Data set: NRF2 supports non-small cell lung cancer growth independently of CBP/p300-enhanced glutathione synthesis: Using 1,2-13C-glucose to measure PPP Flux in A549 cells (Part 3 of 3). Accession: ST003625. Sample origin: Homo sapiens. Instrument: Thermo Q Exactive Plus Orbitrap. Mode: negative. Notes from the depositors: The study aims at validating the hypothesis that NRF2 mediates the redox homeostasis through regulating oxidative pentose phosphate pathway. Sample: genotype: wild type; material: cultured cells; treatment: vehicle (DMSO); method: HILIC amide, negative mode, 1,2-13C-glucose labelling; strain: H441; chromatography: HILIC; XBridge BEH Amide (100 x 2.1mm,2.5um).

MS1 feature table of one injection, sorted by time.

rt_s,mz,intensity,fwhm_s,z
174,60.016,2.5e6,1,-
175,224.067,5.1e5,10,-
175,258.055,1.9e6,9,-
175,180.033,7.3e5,4,-
175,182.040,4.7e5,3,-
176,330.149,4.4e5,26,-
177,99.925,1.0e6,3,-
178,261.055,1.5e6,3,1
178,219.087,4.0e5,4,1
178,198.088,3.8e5,4,-
179,96.921,2.9e6,5,-
179,187.060,1.9e6,4,1
179,135.894,1.8e6,8,-
180,267.073,3.6e5,6,-
181,99.925,1.2e6,5,-
181,172.957,7.5e5,51,-
182,96.921,3.4e6,3,-
182,208.061,3.2e5,4,-
183,132.945,4.6e5,1,-
183,181.050,1.0e6,8,-
184,130.041,3.1e5,3,-
185,183.015,6.4e5,3,-
185,78.958,1.4e6,6,-
185,174.946,7.0e5,2,-
185,123.901,4.5e5,4,-
186,327.135,6.3e5,2,1
186,135.894,1.8e6,3,-
186,273.128,4.4e6,35,1
187,166.017,4.3e6,64,-
187,99.925,1.4e6,3,-
187,124.990,1.3e6,31,-
187,196.028,4.3e5,31,-
187,174.045,2.0e6,2,1
187,135.894,1.9e6,2,-
187,168.024,1.2e6,51,-
187,132.899,9.3e5,19,-
187,215.032,6.7e5,17,-
187,270.058,3.6e5,6,-
187,130.041,3.5e5,3,-
188,130.956,4.6e5,70,-
188,99.925,1.4e6,1,-
188,159.029,6.0e5,5,-
188,115.039,5.0e5,5,-
188,526.350,2.0e6,4,1
189,96.921,4.4e6,7,-
189,132.945,5.0e5,1,-
189,91.030,3.6e5,9,-
189,387.250,3.4e5,4,1
189,99.925,1.5e6,2,-
190,96.921,4.8e6,1,-
190,158.081,5.0e5,3,-
190,135.894,1.9e6,6,-
190,89.023,9.1e5,15,-
191,99.925,1.4e6,3,-
191,154.946,3.3e5,32,-
193,117.018,1.1e6,5,-
193,128.891,3.6e5,14,-
193,96.921,4.9e6,4,-
194,117.018,1.4e6,1,-
194,99.925,1.4e6,4,-
194,159.946,4.0e5,14,-
194,72.942,1.1e6,23,-
194,187.097,1.8e6,2,1
194,70.945,1.3e6,32,-
195,96.921,5.2e6,1,-
195,259.112,1.6e6,3,1
195,91.030,9.9e5,4,-
195,130.888,4.1e5,10,-
195,117.018,1.4e6,3,1
195,249.099,5.2e5,4,-
195,146.045,4.0e5,10,-
195,241.119,3.5e5,3,-
195,103.002,3.3e5,4,-
195,526.165,2.7e6,4,1
195,116.034,4.8e5,14,-
196,162.838,1.6e6,4,-
196,220.110,7.7e5,2,-
196,246.135,5.4e5,4,-
196,79.956,4.3e5,2,-
196,162.022,3.1e5,2,-
196,265.030,4.2e6,1,1
196,263.023,3.9e6,1,1
196,148.990,3.0e6,2,1
196,150.997,1.9e6,2,-
196,267.036,1.4e6,1,-
196,218.103,1.2e6,2,-
196,208.061,8.6e5,3,-
196,112.998,8.2e5,29,-
196,131.034,8.2e5,4,-
196,129.018,6.2e5,3,-
196,120.011,4.7e5,2,-
196,175.060,3.9e5,2,-
196,120.959,3.6e5,2,-
196,143.034,3.5e5,3,-
196,148.006,4.2e6,2,-
196,159.029,3.2e6,2,-
196,125.000,2.5e6,2,-
196,144.029,2.4e6,2,1
196,115.020,1.9e6,2,-
196,127.007,1.9e6,2,-
196,160.061,1.7e6,2,-
196,190.017,1.6e6,2,-
196,227.067,1.4e6,3,1
196,115.003,1.1e6,3,-
196,117.026,1.1e6,2,-
196,162.067,1.1e6,3,-
196,217.071,8.0e5,3,-
196,139.981,7.3e5,2,-
196,83.013,7.2e5,2,-
196,70.029,7.0e5,1,-
196,100.003,6.6e5,3,-
196,222.044,6.0e5,2,-
196,114.023,4.8e5,2,-
196,172.024,4.4e5,2,-
196,235.036,4.2e5,2,-
196,116.030,3.7e5,3,-
196,161.008,3.4e5,3,-
196,208.028,3.3e5,2,-
196,122.984,3.2e5,1,-
197,178.017,3.7e6,2,1
197,226.968,2.6e6,2,-
197,131.009,2.5e6,2,-
197,175.024,1.8e6,2,-
197,203.056,1.4e6,3,-
197,100.039,1.3e6,2,-
197,152.883,1.3e6,9,-
197,160.841,1.3e6,3,-
197,228.975,1.3e6,2,-
197,97.028,1.3e6,2,-
197,192.024,1.1e6,2,-
197,265.066,1.0e6,2,-
197,235.045,9.3e5,1,-
197,80.964,8.9e5,2,-
197,183.004,8.2e5,2,-
197,112.039,8.1e5,2,-
197,173.045,7.8e5,3,-
197,129.004,6.7e5,2,-
197,113.023,5.5e5,3,-
197,269.016,5.1e5,1,-
197,205.071,4.9e5,2,-
197,253.012,4.8e5,2,-
197,163.024,4.5e5,3,-
197,164.835,4.5e5,3,-
197,183.077,4.3e5,2,-
197,161.081,4.1e5,3,-
197,114.018,3.8e5,3,-
197,219.051,3.7e5,2,-
197,257.151,3.6e5,2,-
197,110.975,3.3e5,2,-
197,158.045,3.1e5,2,-
197,251.014,3.4e6,1,-
197,190.058,3.1e6,2,1
197,249.007,3.0e6,1,-
197,224.018,1.4e6,2,-
197,150.886,1.3e6,5,-
197,250.082,1.3e6,1,-
197,306.953,1.2e6,1,-
197,222.011,1.2e6,3,-
197,256.039,1.1e6,2,-
197,116.971,1.0e6,3,-
197,155.045,1.0e6,2,-
197,185.045,8.2e5,2,-
197,88.003,8.0e5,3,-
197,270.975,8.0e5,1,-
197,136.060,7.5e5,2,-
197,217.034,7.1e5,2,-
197,71.013,6.8e5,4,-
197,143.045,6.6e5,2,-
197,237.052,6.4e5,1,-
197,217.108,5.8e5,2,-
197,280.979,5.6e5,1,-
197,251.005,5.5e5,2,-
197,227.022,5.3e5,1,-
197,210.842,5.2e5,2,-
197,276.978,5.2e5,2,-
197,226.025,4.7e5,2,-
197,328.982,4.4e5,2,-
197,130.050,4.2e5,12,-
197,231.087,4.2e5,2,-
197,215.067,3.8e5,2,-
197,155.951,3.8e5,3,-
197,192.997,3.6e5,2,-
197,342.078,3.6e5,2,-
197,267.073,3.5e5,2,-
197,93.996,3.3e5,1,-
197,305.000,3.3e5,1,-
197,306.943,3.2e5,2,-
197,210.931,2.6e6,1,-
197,268.801,1.9e6,2,-
197,304.946,1.7e6,2,-
197,270.798,1.1e6,2,-
197,125.899,9.6e5,1,-
197,346.872,9.1e5,2,-
197,252.089,8.3e5,2,-
197,209.934,7.9e5,2,-
197,343.043,7.6e5,2,-
197,229.155,7.4e5,3,-
197,272.982,6.2e5,2,-
197,364.912,6.1e5,1,-
197,154.880,5.7e5,4,-
